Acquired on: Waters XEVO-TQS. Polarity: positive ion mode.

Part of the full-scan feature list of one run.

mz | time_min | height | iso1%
115.814 | 0.15 | 1.7e6 | -
249.010 | 0.22 | 1.7e6 | -
68.808 | 0.25 | 2.6e6 | -
128.750 | 0.29 | 5.4e7 | -
128.814 | 0.29 | 5.2e7 | -
128.942 | 0.29 | 5.1e7 | -
129.135 | 0.29 | 4.9e7 | -
128.878 | 0.29 | 4.8e7 | -
128.686 | 0.29 | 4.7e7 | -
129.199 | 0.29 | 3.9e7 | -
128.366 | 0.29 | 9.0e6 | -
234.923 | 0.29 | 4.7e6 | -
144.504 | 0.29 | 4.3e6 | -
234.666 | 0.29 | 3.4e6 | -
235.051 | 0.29 | 3.3e6 | -
169.222 | 0.29 | 2.4e6 | -
174.345 | 0.29 | 1.7e6 | -
124.716 | 0.29 | 1.3e6 | -
170.567 | 0.32 | 2.2e6 | -
86.163 | 0.32 | 2.2e6 | -
85.267 | 0.32 | 1.9e6 | -
223.140 | 0.32 | 1.7e6 | -
149.755 | 0.36 | 3.2e6 | -
150.395 | 0.36 | 2.9e6 | -
125.933 | 0.36 | 2.3e6 | -
149.627 | 0.36 | 2.2e6 | -
85.139 | 0.36 | 2.2e6 | -
101.277 | 0.36 | 1.7e6 | -
132.273 | 0.36 | 1.6e6 | -
148.154 | 0.39 | 2.6e6 | -
199.512 | 0.39 | 2.5e6 | -
199.319 | 0.39 | 2.2e6 | -
178.508 | 0.39 | 1.8e6 | -
159.169 | 0.42 | 2.1e6 | -
156.671 | 0.42 | 2.0e6 | -
69.064 | 0.42 | 1.9e6 | -
103.134 | 0.42 | 1.4e6 | -
171.528 | 0.46 | 2.1e6 | -
175.050 | 0.46 | 1.8e6 | -
142.583 | 0.46 | 1.4e6 | -
115.942 | 0.46 | 1.3e6 | -
194.133 | 0.49 | 2.2e6 | -
293.448 | 0.49 | 2.0e6 | -
133.041 | 0.49 | 1.6e6 | -
221.668 | 0.49 | 1.6e6 | -
110.691 | 0.53 | 2.8e6 | -
294.857 | 0.53 | 1.9e6 | -
100.701 | 0.53 | 1.9e6 | -
163.139 | 0.53 | 1.7e6 | -
158.848 | 0.56 | 2.8e6 | -
219.234 | 0.56 | 2.4e6 | -
160.129 | 0.56 | 2.2e6 | -
159.361 | 0.56 | 2.1e6 | -
158.080 | 0.56 | 2.0e6 | -
161.922 | 0.56 | 2.0e6 | -
173.833 | 0.56 | 1.9e6 | -
132.016 | 0.56 | 1.4e6 | -
219.042 | 0.59 | 3.0e6 | -
85.971 | 0.59 | 2.5e6 | -
162.819 | 0.59 | 2.3e6 | -
178.764 | 0.59 | 1.9e6 | -
249.074 | 0.59 | 1.6e6 | -
181.710 | 0.63 | 1.9e6 | -
193.684 | 0.63 | 1.6e6 | -
160.001 | 0.63 | 1.5e6 | -
173.897 | 0.66 | 2.7e6 | -
126.189 | 0.66 | 2.6e6 | -
174.794 | 0.66 | 2.4e6 | -
158.272 | 0.66 | 1.8e6 | -
161.794 | 0.66 | 1.7e6 | -
194.837 | 0.66 | 1.6e6 | -
194.581 | 0.66 | 1.5e6 | -
199.319 | 0.70 | 3.1e6 | -
235.179 | 0.70 | 2.5e6 | -
235.371 | 0.70 | 2.3e6 | -
132.144 | 0.70 | 2.0e6 | -
85.779 | 0.73 | 3.1e6 | -
148.602 | 0.73 | 2.4e6 | -
85.075 | 0.73 | 2.2e6 | -
142.263 | 0.73 | 2.0e6 | -
85.203 | 0.73 | 1.9e6 | -
84.818 | 0.73 | 1.8e6 | -
133.169 | 0.73 | 1.8e6 | -
219.170 | 0.73 | 1.7e6 | -
194.069 | 0.76 | 2.3e6 | -
295.177 | 0.76 | 2.2e6 | -
139.125 | 0.76 | 2.0e6 | -
85.843 | 0.76 | 1.7e6 | -
68.936 | 0.76 | 1.7e6 | -
292.680 | 0.80 | 3.2e6 | -
127.149 | 0.80 | 2.9e6 | -
132.080 | 0.80 | 1.9e6 | -
208.925 | 0.80 | 1.8e6 | -
295.049 | 0.80 | 1.7e6 | -
118.440 | 0.80 | 1.5e6 | -
117.287 | 0.83 | 2.8e6 | -
178.956 | 0.83 | 2.5e6 | -
116.070 | 0.83 | 2.3e6 | -
129.583 | 0.83 | 1.9e6 | -
224.869 | 0.83 | 1.9e6 | -
223.589 | 0.83 | 1.2e6 | -
69.128 | 0.87 | 2.5e6 | -
132.977 | 0.87 | 2.4e6 | -
161.602 | 0.87 | 2.2e6 | -
249.266 | 0.87 | 1.7e6 | -
234.666 | 0.87 | 1.6e6 | -
85.651 | 0.87 | 1.4e6 | -
118.376 | 0.90 | 2.7e6 | -
116.006 | 0.90 | 2.2e6 | -
194.325 | 0.90 | 2.1e6 | -
194.389 | 0.90 | 1.9e6 | -
280.642 | 0.90 | 1.7e6 | -
68.872 | 0.93 | 2.7e6 | -
162.114 | 0.93 | 2.4e6 | -
141.110 | 0.93 | 2.4e6 | -
157.248 | 0.93 | 1.6e6 | -
159.425 | 0.93 | 1.6e6 | -
133.041 | 0.97 | 1.9e6 | -
163.139 | 0.97 | 1.9e6 | -
127.726 | 0.97 | 1.8e6 | -
175.114 | 0.97 | 1.7e6 | -
148.090 | 1.00 | 2.5e6 | -
219.106 | 1.00 | 2.3e6 | -
128.686 | 1.00 | 2.1e6 | -
224.549 | 1.00 | 2.1e6 | -
142.839 | 1.04 | 2.7e6 | -
113.765 | 1.04 | 2.4e6 | -
161.730 | 1.04 | 1.9e6 | -
178.828 | 1.07 | 2.5e6 | -
148.538 | 1.07 | 2.3e6 | -
149.371 | 1.07 | 1.9e6 | -
173.897 | 1.07 | 1.8e6 | -
178.700 | 1.10 | 2.4e6 | -
147.834 | 1.10 | 2.4e6 | -
117.351 | 1.10 | 2.4e6 | -
161.858 | 1.10 | 2.1e6 | -
85.715 | 1.10 | 1.7e6 | -
117.031 | 1.14 | 4.1e6 | -
181.646 | 1.14 | 3.6e6 | -
221.604 | 1.14 | 1.9e6 | -
223.140 | 1.14 | 1.5e6 | -
158.848 | 1.17 | 2.9e6 | -
85.843 | 1.17 | 2.7e6 | -
194.197 | 1.17 | 2.7e6 | -
143.159 | 1.17 | 2.3e6 | -
85.907 | 1.17 | 2.3e6 | -
128.878 | 1.21 | 3.4e6 | -
199.063 | 1.21 | 3.3e6 | -
126.893 | 1.21 | 3.0e6 | -
86.163 | 1.21 | 2.7e6 | -
145.465 | 1.21 | 2.6e6 | -
179.212 | 1.21 | 2.5e6 | -
116.903 | 1.21 | 2.4e6 | -
68.680 | 1.21 | 1.8e6 | -
134.194 | 1.24 | 3.2e6 | -
69.064 | 1.24 | 2.4e6 | -
160.321 | 1.24 | 2.4e6 | -
157.119 | 1.24 | 2.3e6 | -
116.775 | 1.24 | 2.2e6 | -
158.208 | 1.24 | 2.1e6 | -
157.183 | 1.24 | 2.1e6 | -
86.932 | 1.27 | 5.6e6 | -
83.602 | 1.27 | 3.7e6 | -
101.021 | 1.27 | 3.6e6 | -
179.084 | 1.27 | 3.6e6 | -
117.671 | 1.27 | 3.0e6 | -
196.118 | 1.27 | 3.0e6 | -
99.548 | 1.27 | 2.8e6 | -
178.636 | 1.27 | 2.3e6 | -
142.583 | 1.27 | 2.3e6 | -
95.257 | 1.27 | 2.0e6 | -
161.986 | 1.27 | 1.9e6 | -
101.085 | 1.31 | 3.5e6 | -
178.508 | 1.31 | 3.3e6 | -
142.775 | 1.31 | 3.1e6 | -
127.021 | 1.31 | 3.0e6 | -
100.445 | 1.31 | 3.0e6 | -
82.833 | 1.31 | 2.7e6 | -
133.681 | 1.31 | 2.6e6 | -
142.006 | 1.31 | 2.5e6 | -
193.812 | 1.31 | 2.4e6 | -
144.120 | 1.31 | 2.4e6 | -
125.228 | 1.31 | 2.3e6 | -
224.229 | 1.34 | 8.7e6 | -
83.986 | 1.34 | 5.9e6 | -
84.050 | 1.34 | 5.6e6 | -
224.485 | 1.34 | 4.5e6 | -
126.829 | 1.34 | 3.6e6 | -
98.075 | 1.34 | 3.4e6 | -
223.589 | 1.34 | 3.3e6 | -
159.169 | 1.34 | 3.0e6 | -
84.370 | 1.34 | 3.0e6 | -
150.395 | 1.34 | 2.9e6 | -
133.745 | 1.34 | 2.8e6 | -
127.341 | 1.34 | 2.7e6 | -
149.307 | 1.34 | 2.7e6 | -
158.336 | 1.34 | 2.7e6 | -
178.764 | 1.34 | 2.6e6 | -
142.967 | 1.34 | 2.6e6 | -
142.070 | 1.34 | 2.6e6 | -
